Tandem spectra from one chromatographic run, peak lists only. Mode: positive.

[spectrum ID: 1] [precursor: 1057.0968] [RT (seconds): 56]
135.891=41%,136.072=41%,137.080=57%
137.910=18%,223.025=28%,554.663=21%
554.893=37%,635.724=12%,652.651=11%
661.861=23%,825.148=45%,849.759=38%
882.730=49%,922.612=11%,943.981=100%
944.987=29%,946.040=32%,949.606=31%

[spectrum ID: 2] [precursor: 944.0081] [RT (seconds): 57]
121.999=10%,161.015=92%,257.847=48%
333.938=60%,345.005=42%,420.707=100%
430.153=77%,498.467=92%,640.570=40%
649.025=44%,670.253=75%,684.191=67%
690.960=92%,699.856=60%,780.945=40%
797.456=65%,801.023=42%

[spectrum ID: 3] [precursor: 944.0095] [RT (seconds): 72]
256.917=16%,318.823=15%,395.480=25%
419.817=30%,504.819=22%,528.760=18%
574.219=26%,601.413=16%,605.951=26%
608.894=17%,623.662=15%,667.664=26%
671.934=18%,712.496=18%,724.585=23%
769.982=16%,838.700=21%,944.005=100%

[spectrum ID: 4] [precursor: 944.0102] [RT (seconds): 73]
247.897=25%,361.947=18%,395.488=24%
431.876=25%,446.780=16%,500.108=19%
501.168=20%,501.693=20%,510.797=17%
542.770=27%,644.066=22%,661.108=19%
749.624=19%,750.796=16%,798.597=16%
878.288=21%,897.598=19%,943.997=100%

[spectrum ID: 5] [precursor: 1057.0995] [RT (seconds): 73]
136.077=43%,174.936=36%,233.035=36%
658.633=21%,741.467=45%,772.221=36%
796.692=29%,800.477=27%,821.618=23%
838.672=22%,871.607=24%,880.012=28%
932.516=23%,943.836=25%,943.996=100%
945.008=21%,945.990=23%,949.581=28%

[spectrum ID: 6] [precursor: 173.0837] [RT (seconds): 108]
120.944=40%,128.051=35%,138.947=100%
151.037=42%

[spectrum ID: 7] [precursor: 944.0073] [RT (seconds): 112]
327.154=66%,337.347=55%,402.405=94%
442.357=28%,451.699=89%,459.145=66%
484.384=36%,529.777=26%,561.853=83%
751.936=53%,758.889=57%,796.399=100%
797.057=21%,818.056=66%,837.842=40%
888.997=32%,926.666=26%,928.648=49%

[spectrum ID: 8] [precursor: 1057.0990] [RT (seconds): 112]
120.153=48%,133.977=39%,136.073=45%
137.072=44%,528.980=57%,585.597=28%
614.348=37%,687.558=35%,788.550=31%
790.009=31%,791.632=25%,943.445=24%
944.003=100%,944.949=26%,945.004=61%
956.831=30%,966.688=30%,1011.946=37%

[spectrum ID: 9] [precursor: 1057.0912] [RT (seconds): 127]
136.073=63%,525.681=22%,563.275=17%
626.783=10%,706.676=7%,787.752=23%
818.058=18%,831.272=9%,922.026=17%
925.160=5%,928.777=10%,943.993=100%
944.981=49%,945.049=12%,945.551=10%
945.983=15%,954.882=12%,1039.939=8%

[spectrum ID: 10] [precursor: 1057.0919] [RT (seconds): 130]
110.865=30%,132.988=19%,136.073=100%
201.168=13%,396.110=29%,518.863=13%
577.094=15%,646.644=11%,675.638=19%
771.978=23%,800.049=13%,813.140=18%
934.456=12%,941.435=18%,943.861=16%
943.994=93%,945.013=31%,949.709=12%

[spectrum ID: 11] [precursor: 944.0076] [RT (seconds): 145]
107.965=23%,164.920=22%,272.738=21%
603.378=16%,674.750=27%,683.552=17%
688.290=19%,718.940=28%,721.621=14%
721.659=19%,800.822=23%,805.181=26%
835.564=17%,862.588=15%,925.547=19%
926.710=20%,940.661=17%,943.995=100%

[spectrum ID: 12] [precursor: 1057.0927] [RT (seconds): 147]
136.072=26%,137.079=32%,139.050=39%
427.359=14%,541.899=30%,560.703=23%
659.359=18%,702.718=22%,760.113=29%
822.920=15%,849.114=8%,854.348=29%
922.993=20%,943.984=100%,944.975=24%
945.978=18%,946.033=18%,978.009=17%

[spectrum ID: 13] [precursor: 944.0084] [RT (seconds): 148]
161.023=67%,172.032=100%,181.046=69%
305.960=67%,380.095=85%,415.839=48%
508.780=62%,515.478=56%,643.738=69%
667.665=96%,727.369=48%,767.765=54%
783.000=67%,789.971=58%,793.679=94%
835.684=62%,877.481=83%,931.727=60%

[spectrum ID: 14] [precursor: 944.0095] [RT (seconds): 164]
136.074=56%,180.794=32%,283.113=90%
329.249=41%,516.779=27%,545.137=32%
553.768=49%,598.634=100%,615.814=30%
658.955=64%,678.435=51%,694.616=41%
732.741=37%,767.775=73%,833.229=36%
896.198=63%,901.987=34%,935.278=27%

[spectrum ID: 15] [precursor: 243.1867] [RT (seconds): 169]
63.081=9%,100.968=11%,101.024=12%
102.092=100%,103.094=23%,123.116=35%
123.868=12%,124.116=6%,135.963=10%
174.976=12%,184.166=10%,185.172=8%
223.066=8%,229.075=11%

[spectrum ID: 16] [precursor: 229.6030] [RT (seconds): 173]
120.048=66%,121.061=69%,124.041=42%
133.064=42%,134.060=53%,136.070=49%
165.073=67%,173.086=51%,174.057=88%
186.064=57%,187.064=47%,188.069=100%
189.080=69%,201.044=81%,202.083=74%
214.050=53%,215.061=83%,216.068=74%

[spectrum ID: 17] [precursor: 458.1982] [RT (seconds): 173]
174.053=34%,178.083=85%,215.062=34%
217.071=34%,253.076=35%,282.942=38%
283.076=59%,296.105=34%,319.019=36%
337.093=78%,340.115=37%,350.100=34%
352.116=100%,367.165=45%,379.179=38%
417.908=34%,441.165=97%,442.180=36%

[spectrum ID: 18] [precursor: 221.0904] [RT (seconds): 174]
94.063=41%,106.066=41%,107.055=43%
118.984=41%,123.072=41%,126.100=50%
134.941=42%,135.069=62%,140.036=42%
142.078=43%,146.055=100%,152.939=46%
154.058=50%,170.038=45%,183.012=42%
185.064=48%,189.080=47%,201.050=45%

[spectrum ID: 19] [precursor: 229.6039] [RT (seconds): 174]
98.061=32%,108.082=36%,126.052=36%
129.056=27%,134.060=32%,135.064=34%
143.055=39%,149.052=39%,163.064=32%
165.072=28%,166.079=32%,174.058=31%
187.064=36%,188.038=28%,188.071=100%
189.080=60%,190.085=41%,216.067=29%

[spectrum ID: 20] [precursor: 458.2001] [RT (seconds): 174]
154.051=14%,178.090=17%,189.080=13%
215.057=16%,257.103=14%,270.107=17%
283.082=27%,288.125=13%,298.107=14%
300.129=13%,309.097=13%,337.097=32%
352.121=35%,367.167=12%,395.151=20%
423.147=17%,441.161=100%,442.172=20%

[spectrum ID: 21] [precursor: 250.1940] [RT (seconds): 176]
63.958=59%,65.912=51%,92.037=36%
96.937=34%,102.089=41%,112.075=51%
116.105=100%,123.117=82%,130.075=49%
137.973=55%,142.116=36%,158.968=50%
171.096=60%,174.965=57%,185.001=37%
212.940=40%,220.993=45%,226.980=51%

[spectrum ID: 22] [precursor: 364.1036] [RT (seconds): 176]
113.025=37%,140.017=100%,141.024=59%
149.024=42%,158.028=57%,162.032=37%
169.040=32%,181.041=38%,193.040=30%
209.118=30%,218.071=32%,222.000=36%
222.935=38%,224.060=34%,235.087=35%
247.102=32%,268.087=40%,270.069=47%

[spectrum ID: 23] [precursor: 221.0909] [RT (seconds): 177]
108.077=46%,116.056=58%,117.061=100%
137.083=65%,141.076=45%,145.061=56%
146.061=43%,150.061=92%,160.077=50%
174.055=49%,174.091=50%,175.063=60%
184.074=50%,186.050=48%,187.064=69%
188.070=68%,189.081=86%,213.076=49%

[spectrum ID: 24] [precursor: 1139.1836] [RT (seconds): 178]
67.046=7%,80.961=9%,97.896=11%
133.988=8%,147.079=7%,187.871=8%
218.000=7%,218.153=100%,219.057=12%
219.159=17%,220.174=7%,576.454=10%
653.531=10%,756.627=10%,787.160=11%
829.843=6%,857.055=8%,946.034=9%

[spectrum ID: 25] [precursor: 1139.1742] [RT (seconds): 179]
82.086=20%,214.967=28%,217.076=22%
218.151=100%,219.057=22%,219.156=21%
551.761=22%,592.041=28%,636.728=20%
762.859=19%,773.827=25%,792.950=18%
825.155=18%,830.991=23%,864.975=20%
932.925=19%,969.278=18%,976.728=20%

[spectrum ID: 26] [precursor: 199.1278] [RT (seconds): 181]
58.067=38%,117.075=32%,117.962=32%
122.926=34%,127.982=37%,129.074=46%
130.062=34%,131.071=47%,138.960=62%
143.078=33%,144.077=100%,155.989=31%
157.075=44%,171.088=75%,172.100=45%
176.935=43%,183.106=49%,195.092=43%

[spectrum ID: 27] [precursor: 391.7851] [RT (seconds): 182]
46.016=76%,102.089=100%,122.056=75%
123.120=62%,135.084=57%,149.024=79%
150.039=71%,160.866=75%,180.984=75%
194.034=52%,202.112=52%,216.888=51%
222.139=56%,228.118=70%,232.926=52%
250.977=67%,261.944=54%,390.269=60%

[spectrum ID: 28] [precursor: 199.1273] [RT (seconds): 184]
96.941=14%,116.937=21%,128.063=15%
129.092=19%,130.062=29%,138.942=16%
140.045=16%,144.085=31%,156.962=17%
157.074=16%,158.089=15%,171.090=32%
172.100=19%,174.968=16%,182.108=16%
183.098=20%,197.106=16%,199.125=100%

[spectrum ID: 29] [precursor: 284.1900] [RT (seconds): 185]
84.866=23%,99.045=31%,102.091=22%
116.060=29%,123.113=38%,123.131=22%
124.132=28%,128.108=24%,145.050=100%
152.927=30%,156.096=28%,171.823=33%
179.096=25%,183.025=26%,202.109=96%
202.135=22%,203.113=35%,204.106=23%

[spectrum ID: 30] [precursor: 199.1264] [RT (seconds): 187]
115.056=8%,138.965=8%,143.065=10%
144.082=55%,145.088=15%,155.059=10%
157.075=11%,158.081=9%,171.090=50%
172.092=15%,178.014=9%,180.077=10%
181.079=9%,182.090=18%,183.092=30%
196.097=13%,197.107=20%,199.123=100%

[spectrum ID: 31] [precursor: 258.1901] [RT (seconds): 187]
102.097=28%,105.070=90%,115.033=31%
116.110=28%,133.067=28%,144.057=30%
145.067=31%,145.100=28%,157.064=29%
158.068=43%,159.081=56%,160.085=60%
163.077=34%,169.085=32%,171.085=28%
172.081=28%,173.097=100%,175.110=58%

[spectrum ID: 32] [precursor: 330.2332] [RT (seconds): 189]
54.028=11%,95.087=12%,108.089=10%
110.099=13%,113.907=12%,115.041=32%
116.108=100%,117.109=31%,121.104=11%
123.118=37%,139.078=11%,142.123=47%
176.985=14%,193.093=12%,201.038=13%
227.893=12%,237.075=13%,237.912=12%

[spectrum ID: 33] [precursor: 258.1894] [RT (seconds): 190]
58.071=18%,110.097=18%,121.025=17%
133.068=23%,144.058=32%,145.064=70%
145.100=35%,155.086=41%,158.074=100%
159.081=71%,160.088=42%,161.094=24%
172.078=21%,173.096=88%,174.098=25%
175.111=70%,202.129=51%,216.139=24%

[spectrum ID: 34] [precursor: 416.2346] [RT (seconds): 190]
70.962=38%,99.049=45%,102.088=64%
112.987=43%,115.041=66%,124.121=77%
145.050=62%,145.070=39%,159.067=71%
161.883=53%,176.091=43%,202.111=73%
207.994=36%,216.123=100%,242.131=33%
316.833=43%,322.845=36%,390.058=34%

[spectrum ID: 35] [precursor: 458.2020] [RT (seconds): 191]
133.075=25%,186.110=28%,197.107=78%
216.059=22%,223.944=36%,269.965=24%
279.054=49%,281.057=22%,289.055=100%
291.049=27%,292.037=27%,298.108=26%
317.383=38%,317.886=34%,352.117=27%
357.870=24%,365.957=22%,420.149=24%

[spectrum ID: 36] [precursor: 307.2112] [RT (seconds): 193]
109.091=24%,115.037=26%,116.107=100%
123.115=64%,137.007=20%,138.092=22%
144.068=25%,145.048=68%,159.065=40%
170.118=25%,192.098=20%,196.911=21%
202.106=76%,216.120=37%,219.917=26%
221.088=29%,242.130=22%,242.971=20%

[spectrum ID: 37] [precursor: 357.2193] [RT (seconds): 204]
93.050=28%,99.047=44%,102.099=27%
120.057=29%,123.120=48%,143.092=46%
144.068=27%,145.050=75%,159.065=51%
163.047=27%,176.083=26%,184.136=26%
202.110=100%,203.119=25%,210.932=29%
216.122=50%,242.139=27%,298.297=30%

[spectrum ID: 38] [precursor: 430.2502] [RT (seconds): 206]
99.008=16%,99.046=37%,100.056=15%
102.093=19%,115.038=58%,123.118=51%
128.111=11%,159.065=59%,160.067=17%
176.091=13%,199.964=12%,204.960=11%
216.124=100%,217.043=12%,242.136=15%
331.205=12%,403.280=11%,421.164=11%

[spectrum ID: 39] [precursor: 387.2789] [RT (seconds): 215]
64.044=13%,67.952=15%,105.042=18%
123.118=18%,137.823=21%,140.106=20%
157.976=12%,159.064=20%,178.078=20%
178.096=18%,178.119=52%,184.109=13%
204.937=18%,205.132=100%,205.170=13%
206.148=24%,234.950=21%,249.033=20%

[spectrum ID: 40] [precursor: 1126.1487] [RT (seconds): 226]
85.964=24%,134.987=31%,164.075=22%
178.119=47%,179.122=20%,205.132=100%
206.136=44%,223.149=29%,294.924=21%
434.955=27%,441.534=26%,565.946=25%
625.732=22%,656.745=25%,886.827=29%
944.017=20%,996.997=28%,1060.935=23%

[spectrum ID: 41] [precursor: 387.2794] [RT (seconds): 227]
131.998=4%,144.075=5%,156.098=4%
178.125=12%,178.147=5%,179.120=4%
196.203=4%,204.083=3%,204.132=3%
205.131=100%,205.770=3%,206.135=12%
223.149=6%,233.090=4%,258.131=4%
282.872=5%,282.999=6%,348.853=5%

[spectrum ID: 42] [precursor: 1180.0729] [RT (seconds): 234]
135.008=27%,195.070=22%,222.137=19%
258.769=25%,259.055=100%,260.054=24%
336.223=23%,447.783=23%,584.891=26%
650.884=23%,793.281=21%,814.805=22%
848.645=30%,885.862=21%,943.988=41%
945.028=23%,994.744=28%,1018.873=20%

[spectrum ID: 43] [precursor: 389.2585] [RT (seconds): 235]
115.046=49%,121.029=45%,126.066=53%
149.024=100%,170.950=47%,171.018=47%
180.009=49%,202.107=94%,202.942=56%
232.085=55%,232.896=52%,234.904=52%
284.159=51%,291.105=45%,319.795=49%
324.205=47%,344.326=67%,385.234=53%

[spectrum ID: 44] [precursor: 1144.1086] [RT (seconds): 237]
44.944=30%,126.948=24%,155.056=21%
173.041=20%,221.117=23%,223.096=100%
224.106=21%,224.138=19%,225.095=22%
366.109=28%,445.221=26%,530.722=34%
719.762=16%,828.960=29%,832.758=23%
928.552=18%,943.996=41%,944.977=17%

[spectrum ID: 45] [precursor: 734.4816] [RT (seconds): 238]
107.046=29%,127.067=21%,158.114=100%
159.122=35%,166.948=44%,233.169=23%
267.059=25%,358.876=24%,394.903=24%
417.452=33%,422.968=25%,494.839=36%
523.352=21%,530.997=21%,533.587=25%
561.476=21%,563.785=22%,637.070=22%

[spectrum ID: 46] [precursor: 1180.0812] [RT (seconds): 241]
115.943=20%,165.063=29%,187.999=19%
235.078=19%,259.060=100%,259.896=23%
260.063=40%,572.361=20%,585.063=24%
751.784=19%,774.402=25%,781.758=23%
821.476=21%,849.706=20%,883.481=19%
898.499=27%,943.997=41%,960.375=23%

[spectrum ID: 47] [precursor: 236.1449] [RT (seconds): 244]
99.063=17%,107.052=18%,114.954=5%
124.058=16%,124.114=14%,131.089=17%
133.962=20%,134.108=21%,136.049=31%
138.054=18%,142.121=100%,142.151=17%
143.040=10%,143.126=17%,148.987=15%
158.154=21%,168.973=17%,194.953=16%

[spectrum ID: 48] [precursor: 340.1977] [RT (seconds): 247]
108.928=4%,152.057=14%,170.155=16%
181.066=100%,182.068=19%,183.103=15%
197.068=22%,197.104=22%,210.921=17%
212.906=20%,215.986=14%,235.979=9%
255.160=17%,277.857=6%,336.205=15%

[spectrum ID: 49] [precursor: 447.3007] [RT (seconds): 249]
62.930=73%,122.069=71%,156.101=100%
221.109=76%,252.857=92%,258.941=56%
276.700=47%,290.868=58%,296.160=63%
302.201=44%,303.965=73%,308.880=66%
319.072=61%,327.878=53%,389.154=73%
405.218=53%,420.703=55%,444.777=52%

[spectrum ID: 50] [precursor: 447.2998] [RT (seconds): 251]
93.974=37%,173.114=29%,179.019=26%
215.773=18%,251.868=27%,271.094=35%
297.150=40%,300.971=9%,334.415=36%
335.155=5%,349.367=42%,358.853=25%
368.837=28%,371.249=29%,388.875=30%
432.783=30%,447.297=100%

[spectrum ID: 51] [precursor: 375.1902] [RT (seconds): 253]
48.997=25%,84.003=22%,104.999=22%
140.894=21%,147.043=24%,165.071=42%
166.076=100%,167.076=24%,193.072=37%
196.847=21%,201.048=58%,203.048=34%
207.132=22%,241.054=23%,276.869=22%
294.870=21%,298.968=24%,326.179=22%

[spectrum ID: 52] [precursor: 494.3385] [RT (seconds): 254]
79.868=17%,119.016=77%,119.085=24%
123.118=17%,133.101=17%,146.106=15%
147.116=22%,159.116=19%,162.096=28%
163.116=17%,173.129=20%,192.104=100%
197.135=23%,215.130=15%,243.176=16%
243.210=28%,294.368=15%,296.880=15%

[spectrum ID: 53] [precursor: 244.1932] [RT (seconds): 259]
82.033=29%,92.062=60%,100.082=56%
107.087=100%,111.028=21%,112.081=39%
134.096=38%,139.116=43%,144.006=46%
152.934=52%,156.168=57%,158.866=27%
163.149=60%,185.115=42%

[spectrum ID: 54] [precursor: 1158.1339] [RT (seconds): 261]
123.941=16%,202.109=13%,236.750=23%
237.108=100%,237.170=15%,238.113=39%
238.917=13%,378.900=12%,431.111=12%
592.287=16%,660.295=17%,704.925=15%
711.971=20%,780.802=13%,847.666=14%
915.649=17%,967.018=14%,997.664=15%

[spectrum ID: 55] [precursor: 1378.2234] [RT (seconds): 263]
341.238=16%,384.918=17%,426.928=16%
457.197=36%,458.195=18%,475.210=23%
531.984=15%,600.137=14%,607.752=19%
666.180=15%,826.728=15%,861.035=14%
907.017=16%,926.505=15%,943.993=100%
944.993=37%,946.009=15%,1019.217=15%

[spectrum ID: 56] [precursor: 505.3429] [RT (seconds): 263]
113.023=8%,121.104=9%,159.079=10%
172.084=10%,178.174=11%,194.242=8%
198.998=7%,211.124=12%,240.153=9%
295.151=8%,319.898=12%,331.047=12%
367.097=10%,390.793=7%,415.073=9%
431.100=9%,451.239=9%,505.338=100%

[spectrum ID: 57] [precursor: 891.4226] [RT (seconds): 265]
329.838=9%,396.939=6%,457.122=7%
457.196=100%,457.268=7%,458.150=10%
458.201=34%,459.099=7%,459.189=9%
460.815=7%,475.204=35%,478.232=9%
655.104=6%,659.272=6%,823.321=7%
869.336=6%,885.371=6%,891.415=8%

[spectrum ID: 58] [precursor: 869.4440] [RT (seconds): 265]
147.081=30%,171.079=32%,223.112=40%
225.126=70%,237.126=40%,263.142=32%
265.123=30%,275.147=43%,279.139=36%
293.155=41%,303.133=44%,311.165=33%
321.148=100%,339.159=84%,340.163=32%
397.193=47%,417.208=54%,435.217=31%

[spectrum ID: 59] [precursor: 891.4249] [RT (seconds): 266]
121.088=6%,173.080=4%,191.049=5%
406.260=5%,439.149=5%,446.373=4%
457.201=100%,458.203=36%,459.208=12%
460.195=8%,461.165=5%,475.210=33%
476.212=10%,659.790=5%,661.298=5%
670.785=4%,868.860=5%,879.918=5%

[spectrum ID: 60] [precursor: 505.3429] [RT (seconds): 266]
117.068=98%,135.048=73%,135.080=93%
145.063=80%,155.095=68%,174.113=68%
185.107=68%,228.043=80%,237.127=85%
247.105=88%,263.167=82%,283.153=80%
301.085=97%,318.060=100%,337.838=92%
376.174=80%,448.069=73%,487.688=98%

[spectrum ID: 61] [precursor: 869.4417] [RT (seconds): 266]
213.131=33%,217.120=27%,221.094=35%
225.127=89%,235.116=30%,236.117=28%
262.128=36%,263.145=30%,265.161=45%
275.147=28%,285.129=31%,291.136=43%
293.155=32%,321.147=100%,339.160=48%
397.197=42%,417.209=30%,435.221=76%

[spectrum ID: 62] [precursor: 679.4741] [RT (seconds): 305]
168.947=55%,236.111=97%,333.960=62%
369.147=67%,377.789=79%,387.240=76%
421.704=74%,438.207=67%,438.340=79%
444.785=100%,489.334=60%,497.171=60%
509.876=86%,521.305=67%,529.792=60%
534.254=81%,636.582=66%,664.383=69%

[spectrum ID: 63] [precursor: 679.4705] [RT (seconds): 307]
132.995=6%,181.043=7%,283.163=6%
313.209=6%,375.056=5%,389.661=5%
409.903=5%,412.320=7%,438.315=5%
445.276=5%,475.247=5%,569.841=5%
596.247=5%,622.526=5%,676.349=5%
677.255=5%,677.436=5%,679.462=100%

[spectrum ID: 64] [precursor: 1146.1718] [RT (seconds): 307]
225.144=65%,321.095=30%,439.312=30%
480.385=34%,519.172=34%,567.809=32%
684.906=41%,687.272=33%,709.616=38%
745.789=31%,812.273=34%,896.402=31%
932.651=40%,943.992=53%,944.019=100%
944.986=48%,958.995=45%,1003.646=31%

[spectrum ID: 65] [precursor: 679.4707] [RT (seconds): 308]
112.960=85%,145.076=85%,154.081=95%
157.015=84%,223.203=78%,228.949=89%
243.117=84%,243.210=91%,282.953=76%
313.160=82%,338.896=76%,366.910=85%
389.242=76%,480.027=80%,486.257=96%
575.222=82%,576.488=84%,662.984=100%

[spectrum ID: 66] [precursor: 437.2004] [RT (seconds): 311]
123.043=11%,139.981=11%,150.090=11%
182.095=11%,196.086=14%,197.065=14%
203.768=11%,223.873=12%,233.193=12%
245.073=14%,272.801=11%,273.014=14%
303.114=18%,309.182=16%,358.929=13%
411.193=11%,414.019=12%,437.195=100%

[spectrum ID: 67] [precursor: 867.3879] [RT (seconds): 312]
50.903=4%,164.920=4%,210.982=4%
319.229=5%,337.897=4%,353.965=5%
354.268=4%,361.365=4%,385.214=5%
396.186=5%,417.395=4%,452.521=5%
453.165=100%,454.171=39%,455.171=25%
456.162=6%,573.176=4%,784.722=6%

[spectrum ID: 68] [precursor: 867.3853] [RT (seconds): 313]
135.001=3%,309.343=3%,331.927=4%
332.871=3%,333.830=3%,342.939=3%
396.967=4%,437.189=4%,453.166=100%
454.165=28%,455.172=14%,456.178=5%
471.178=3%,508.144=3%,522.056=3%
628.604=4%,671.100=3%,801.740=3%

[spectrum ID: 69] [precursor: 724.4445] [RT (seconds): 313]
141.017=10%,184.861=12%,192.974=11%
220.946=12%,313.195=9%,322.709=10%
328.924=9%,342.979=9%,377.921=8%
383.007=8%,396.927=10%,397.114=9%
435.703=8%,437.192=100%,438.190=42%
438.270=11%,453.305=8%,460.392=8%

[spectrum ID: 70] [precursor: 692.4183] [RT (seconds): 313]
208.104=11%,274.183=10%,277.263=9%
310.243=9%,315.012=12%,349.233=9%
361.770=10%,361.933=11%,373.981=10%
416.449=9%,437.194=100%,438.197=35%
461.725=9%,463.935=9%,476.042=13%
517.047=10%,623.122=9%,676.012=9%

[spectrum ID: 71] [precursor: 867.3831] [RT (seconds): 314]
127.036=6%,143.005=6%,175.087=6%
218.748=6%,232.911=6%,316.713=7%
317.106=6%,377.894=5%,437.194=8%
453.169=100%,453.363=7%,453.868=6%
454.172=21%,455.171=13%,455.206=7%
456.168=10%,457.183=6%,522.865=8%

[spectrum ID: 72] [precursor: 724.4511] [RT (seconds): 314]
299.065=12%,303.119=14%,329.979=13%
343.053=12%,437.193=100%,438.200=22%
439.209=10%,440.201=12%,494.583=10%
516.961=11%,520.256=10%,549.156=11%
560.821=11%,684.999=10%,685.440=17%
686.433=11%,693.354=10%,721.461=14%

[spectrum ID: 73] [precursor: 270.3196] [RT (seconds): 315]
130.914=37%,132.046=50%,145.100=37%
150.027=33%,156.173=38%,158.193=100%
169.069=30%,171.057=15%,171.109=33%
185.834=22%,187.092=33%,198.131=31%
209.098=37%,209.179=7%,210.092=33%
218.751=32%,225.920=11%,254.192=33%

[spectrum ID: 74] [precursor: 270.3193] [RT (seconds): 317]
105.020=17%,105.064=18%,118.995=17%
120.957=20%,121.101=25%,130.073=22%
137.098=19%,145.102=16%,158.192=100%
159.001=19%,159.190=42%,162.106=21%
166.078=19%,172.102=18%,184.077=18%
185.882=17%,189.082=17%,198.121=19%

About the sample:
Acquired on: maXis
Study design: A library of known pharmacologically active compounds was pooled by plate row and analysed by LC-MS/MS to build reference spectra for a spectral library. Each run holds a pool of compounds from one library stock plate, with no biological comparison.
Dose: 10 µM
Extract: methanol
Run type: standard
Dataset: NIH Pharmacologically Active Library
